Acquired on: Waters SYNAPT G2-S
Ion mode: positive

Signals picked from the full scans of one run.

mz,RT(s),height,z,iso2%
269.208,626,4.2e2,-,-
289.156,626,3.4e2,-,-
179.064,629,1.4e3,-,-
297.241,629,5.7e2,-,-
733.540,629,4.7e2,-,-
178.134,629,4.6e2,-,-
449.199,629,4.4e2,-,-
213.111,634,1.2e3,-,-
137.107,634,9.5e2,-,-
834.550,634,8.1e2,-,-
218.108,634,6.1e2,-,-
778.604,634,4.8e2,-,-
719.538,634,3.6e2,-,-
138.103,637,1.1e3,-,-
271.152,637,1.1e3,-,-
689.470,637,9.9e2,-,-
405.173,637,9.8e2,-,-
150.128,637,6.5e2,-,-
216.129,637,5.0e2,-,-
289.068,637,4.8e2,-,-
304.300,637,4.6e2,-,-
176.143,637,4.2e2,-,-
841.630,637,3.5e2,-,-
160.087,637,3.4e2,-,-
178.097,637,3.3e2,-,-
150.091,637,3.3e2,-,-
177.102,637,3.1e2,-,-
745.567,637,3.0e2,-,-
769.497,642,7.6e2,-,-
135.092,642,5.1e2,-,-
791.486,642,4.6e2,-,-
825.619,642,4.6e2,-,-
285.131,642,4.4e2,-,-
227.126,642,4.1e2,-,-
771.523,642,3.8e2,-,-
164.143,642,3.7e2,-,-
336.128,642,3.4e2,-,-
761.573,642,2.5e2,-,-
469.329,646,7.2e2,-,-
161.107,646,5.0e2,-,-
305.157,646,4.9e2,-,-
809.736,646,4.1e2,-,-
313.163,646,3.8e2,-,-
347.128,646,3.8e2,-,-
788.510,646,3.6e2,-,-
103.075,646,3.6e2,-,-
133.076,646,3.5e2,-,-
771.490,646,3.2e2,-,-
761.732,649,5.6e2,-,-
122.925,649,4.0e2,-,-
192.138,649,3.8e2,-,-
848.685,649,3.5e2,-,-
815.593,649,2.6e2,-,-
362.151,649,2.1e2,-,-
816.711,654,1.3e3,-,-
813.632,654,8.8e2,1,-
797.665,654,8.7e2,1,-
786.568,654,4.3e2,-,-
343.173,654,2.7e2,-,-
577.247,654,2.5e2,-,-
813.646,657,9.0e2,-,-
421.147,657,7.8e2,-,-
110.071,657,7.1e2,-,-
152.118,657,6.6e2,-,-
231.123,657,4.7e2,-,-
218.158,657,4.7e2,-,-
190.134,657,4.0e2,-,-
630.614,657,3.9e2,-,-
126.066,657,2.8e2,-,-
445.168,657,2.7e2,-,-
652.537,657,2.6e2,-,-
688.602,662,1.3e3,-,-
813.580,662,8.1e2,-,-
795.515,662,5.6e2,-,-
359.205,662,5.3e2,-,-
187.096,662,4.8e2,-,-
828.703,662,4.2e2,-,-
807.459,662,4.0e2,3,-
786.604,662,3.7e2,-,-
181.116,662,3.6e2,-,-
509.200,662,3.5e2,-,-
156.081,662,3.4e2,-,-
837.628,662,3.0e2,-,-
757.704,662,2.9e2,-,-
100.075,662,2.6e2,-,-
505.168,662,2.6e2,-,-
136.112,666,9.6e2,-,-
761.738,666,9.4e2,-,-
806.795,666,9.0e2,1,-
769.559,666,5.0e2,-,-
785.475,666,4.5e2,-,-
815.573,666,3.9e2,-,-
533.219,666,3.3e2,-,-
177.138,666,3.1e2,-,-
329.193,666,2.4e2,-,-
158.096,670,1.1e3,-,-
139.087,670,5.8e2,-,-
815.638,670,5.1e2,-,-
815.659,670,5.1e2,-,-
179.118,670,4.8e2,-,-
778.765,670,4.5e2,1,-
807.795,670,4.5e2,-,-
765.525,670,4.4e2,-,-
165.139,670,4.3e2,-,-
400.219,670,3.7e2,-,-
790.540,670,3.6e2,-,-
239.150,670,2.5e2,-,-
842.628,670,2.5e2,-,-
810.739,670,2.4e2,-,-
830.721,670,2.3e2,-,-
827.588,670,2.3e2,-,-
799.671,674,7.3e2,-,-
365.138,674,7.2e2,-,-
289.143,674,3.8e2,-,-
787.606,674,3.5e2,-,-
189.117,674,3.5e2,-,-
834.570,674,3.3e2,-,-
235.131,674,3.3e2,-,-
228.233,674,2.6e2,-,-
155.118,674,2.2e2,-,-
291.193,674,1.9e2,-,-
827.705,677,1.3e3,1,-
237.172,677,6.1e2,-,-
764.530,677,4.7e2,-,-
152.082,677,4.0e2,-,-
377.212,677,2.8e2,-,-
823.762,677,2.5e2,-,-
258.137,677,2.4e2,-,-
122.071,677,2.0e2,-,-
549.486,682,1.1e3,1,-
125.091,682,7.3e2,-,-
762.742,682,5.3e2,-,-
574.483,682,5.3e2,-,-
201.111,682,4.2e2,-,-
216.127,682,3.9e2,-,-
347.132,682,3.6e2,-,-
181.110,682,3.4e2,-,-
610.185,682,3.0e2,-,-
258.279,682,2.4e2,-,-
547.471,685,9.0e2,1,-
829.721,685,4.9e2,-,-
178.159,685,4.4e2,-,-
814.693,685,3.4e2,-,-
220.145,685,2.0e2,-,-
259.154,685,1.9e2,-,-
378.123,685,1.8e2,-,-
673.574,690,3.7e2,-,-
780.553,690,3.3e2,-,-
831.624,690,2.7e2,-,-
784.581,694,5.7e2,-,-
355.281,694,2.9e2,-,-
593.219,694,2.8e2,-,-
312.163,694,2.4e2,-,-
369.351,698,1.4e3,1,-
813.688,698,6.1e2,-,-
138.091,698,3.8e2,-,-
280.095,702,4.6e2,-,-
289.072,702,2.4e2,-,-
182.129,702,2.1e2,-,-
159.091,702,2.0e2,-,-
181.113,705,2.9e2,-,-
786.565,705,2.5e2,-,-
121.076,705,2.2e2,-,-
647.503,710,1.0e3,1,-
489.193,710,1.8e2,-,-
382.316,713,7.0e2,-,-
843.513,713,2.7e2,-,-
124.075,713,2.6e2,-,-
621.270,713,2.0e2,-,-
168.138,713,2.0e2,-,-
122.070,713,2.0e2,-,-
287.146,718,2.8e2,-,-
184.112,718,2.1e2,-,-
100.957,718,1.8e2,-,-
810.601,722,6.3e2,-,-
649.524,722,3.1e2,-,-
814.688,722,3.0e2,-,-
203.129,722,2.9e2,-,-
355.287,722,2.0e2,-,-
603.543,726,6.6e2,-,-
367.336,726,6.0e2,-,-
784.543,726,3.2e2,-,-
289.127,730,5.9e2,-,-
803.587,730,2.9e2,-,-
493.225,730,2.1e2,-,-
849.695,733,1.4e3,-,-
844.741,733,1.1e3,1,-
650.517,733,2.8e2,-,-
579.524,733,2.7e2,-,-
181.134,733,2.2e2,-,-
830.713,733,2.0e2,-,-
140.082,733,2.0e2,-,-
760.583,738,1.4e3,1,-
849.776,738,5.8e2,-,-
239.150,738,2.5e2,-,-
809.543,738,2.0e2,-,-
786.601,741,1.5e3,1,-
782.564,741,5.1e2,1,-
734.567,741,4.4e2,-,-
229.106,741,2.9e2,-,-
349.127,741,2.4e2,-,-
781.707,741,2.2e2,-,-
200.184,741,2.0e2,-,-
125.071,746,4.9e2,-,-
329.196,746,3.1e2,-,-
206.129,746,2.8e2,-,-
153.113,746,2.7e2,-,-
205.108,746,2.5e2,-,-
106.065,746,2.5e2,-,-
127.087,746,2.4e2,-,-
259.167,746,2.1e2,-,-
764.514,746,2.0e2,-,-
832.538,750,6.6e2,-,-
192.138,750,4.2e2,-,-
399.250,750,4.1e2,-,-
818.725,750,3.1e2,-,-
597.484,754,9.8e2,1,-
354.285,754,6.8e2,-,-
108.081,754,6.5e2,-,-
264.268,754,6.4e2,-,-
113.071,754,4.7e2,-,-
304.302,754,3.6e2,-,-
165.048,754,3.2e2,-,-
605.546,754,2.9e2,-,-
782.546,754,2.8e2,-,-
533.220,754,2.7e2,-,-
827.587,754,2.6e2,1,-
141.101,754,2.6e2,-,-
341.266,754,2.6e2,-,-
287.146,754,2.3e2,-,-
843.506,754,1.9e2,-,-
356.192,758,4.5e2,-,-
219.124,758,4.1e2,-,-
164.107,758,3.7e2,-,-
229.067,758,3.3e2,-,-
221.074,758,3.3e2,-,-
259.079,758,2.7e2,-,-
769.631,758,2.3e2,-,-
193.108,758,1.9e2,-,-
146.095,758,1.8e2,-,-
785.478,758,1.7e2,-,-
815.701,761,1.4e3,-,-
597.488,761,1.0e3,1,-
804.523,761,6.0e2,1,-
837.550,761,5.3e2,-,-
841.502,761,5.1e2,-,-
164.118,761,4.9e2,-,-
217.145,761,3.5e2,-,-
635.284,761,3.0e2,-,-
822.506,761,2.9e2,-,-
126.110,761,2.9e2,-,-
807.525,761,2.1e2,-,-
790.537,761,1.9e2,-,-
194.121,766,7.6e2,-,-
237.171,766,7.3e2,-,-
831.538,766,6.6e2,-,-
177.114,766,6.0e2,-,-
280.098,766,4.8e2,-,-
335.222,766,4.1e2,-,-
355.284,766,4.0e2,-,-
226.159,766,3.1e2,-,-
202.135,766,3.0e2,-,-
163.086,766,2.8e2,-,-
121.040,766,2.6e2,-,-
321.132,766,1.9e2,-,-
111.092,769,1.1e3,-,-
180.113,769,6.1e2,-,-
139.098,769,5.0e2,-,-
282.221,769,4.6e2,-,-
149.071,769,4.1e2,-,-
809.475,769,3.9e2,-,-
272.152,769,3.7e2,-,-
824.519,769,3.4e2,-,-
304.300,769,3.4e2,-,-
771.610,769,3.3e2,-,-
100.075,769,3.2e2,-,-
317.136,769,3.0e2,-,-
444.243,769,2.8e2,-,-
771.517,774,9.4e2,-,-
376.260,774,4.6e2,-,-
194.129,774,4.5e2,-,-
274.170,774,4.0e2,-,-
400.217,774,3.6e2,-,-
343.172,774,3.6e2,-,-
285.130,774,3.5e2,-,-
329.207,774,3.1e2,-,-
773.527,774,3.1e2,-,-
192.115,774,2.8e2,-,-
611.186,774,2.8e2,-,-
204.149,774,2.7e2,-,-
799.552,774,2.6e2,-,-
276.196,774,2.2e2,-,-
136.061,778,5.4e2,-,-
309.207,778,4.8e2,-,-
164.143,778,4.5e2,-,-
845.735,778,4.5e2,-,-
165.139,778,4.2e2,-,-
161.107,778,4.1e2,-,-
305.100,778,3.3e2,-,-
153.114,778,2.6e2,-,-
315.175,782,7.6e2,-,-
647.507,782,7.5e2,-,-
332.329,782,5.4e2,-,-
176.118,782,5.1e2,-,-
187.094,782,3.8e2,-,-
174.082,782,3.4e2,-,-
177.102,782,3.4e2,-,-
152.106,782,3.3e2,-,-
259.152,782,2.6e2,-,-
162.102,786,1.3e3,-,-
171.100,786,1.2e3,-,-
109.076,786,1.0e3,-,-
139.123,786,8.8e2,-,-
686.640,786,8.4e2,-,-
149.082,786,8.0e2,-,-
191.129,786,7.9e2,-,-
130.065,786,6.7e2,-,-
834.566,786,5.9e2,-,-
218.111,786,5.3e2,-,-
168.113,786,4.6e2,-,-
174.103,786,4.3e2,-,-
155.154,786,4.2e2,-,-
153.102,786,4.1e2,-,-
151.098,786,4.0e2,-,-
190.109,786,3.6e2,-,-
393.297,786,3.4e2,-,-
208.144,786,3.4e2,-,-
335.219,786,2.7e2,-,-
550.629,786,2.5e2,-,-
184.110,786,2.4e2,-,-
221.138,786,2.3e2,-,-
315.178,789,8.4e2,-,-
201.073,789,7.9e2,-,-
107.060,789,6.7e2,-,-
245.137,789,6.0e2,-,-
337.104,789,5.9e2,-,-
207.124,789,5.5e2,-,-
134.071,789,5.3e2,-,-
192.124,789,5.1e2,-,-
164.082,789,4.9e2,-,-
182.129,789,4.8e2,-,-
175.124,789,3.7e2,-,-
154.098,789,3.6e2,-,-
220.111,789,3.6e2,-,-
227.127,789,3.3e2,-,-
347.132,789,3.3e2,-,-
166.109,789,3.0e2,-,-
377.211,789,2.5e2,-,-
849.692,794,1.5e3,-,-
350.255,794,1.5e3,-,-
213.112,794,1.4e3,-,-
333.094,794,1.3e3,-,-
261.110,794,1.2e3,-,-
271.188,794,1.0e3,-,-
194.118,794,1.0e3,-,-
783.718,794,9.8e2,-,-
271.152,794,7.1e2,-,-
337.235,794,6.2e2,-,-
395.241,794,6.1e2,-,-
301.076,794,5.7e2,-,-
414.270,794,5.3e2,-,-
301.141,794,4.6e2,-,-
130.159,794,4.5e2,-,-
351.100,794,4.1e2,-,-
289.178,794,3.7e2,-,-
445.167,794,3.7e2,-,-
167.154,794,3.6e2,-,-
189.113,797,1.4e3,-,-
837.633,797,6.9e2,-,-
821.668,797,6.1e2,-,-
824.679,797,5.5e2,-,-
841.662,797,4.4e2,-,-
429.239,797,3.7e2,-,-
820.492,802,1.5e3,-,-
809.471,802,1.5e3,-,-
844.485,806,1.4e3,-,-
675.517,806,1.4e3,-,-
133.063,811,1.4e3,-,-
845.404,811,1.2e3,-,-
843.514,811,1.1e3,-,-
845.517,811,1.0e3,-,-
747.368,811,1.0e3,-,-
239.936,815,1.0e3,-,-
230.890,818,1.5e3,-,-
109.969,818,1.4e3,-,-
214.917,818,6.7e2,-,-
139.963,818,6.7e2,-,-
140.988,827,3.6e2,-,-
192.921,827,2.6e2,-,-
258.886,831,8.7e2,1,-
290.859,831,6.5e2,-,-
186.956,831,4.0e2,-,-
173.869,831,3.7e2,-,-
144.992,831,2.1e2,-,-
136.061,831,2.0e2,-,-
218.868,835,9.0e2,-,-
193.949,835,3.4e2,-,-
276.884,835,3.1e2,-,-
149.956,835,2.6e2,-,-
171.099,835,2.2e2,-,-
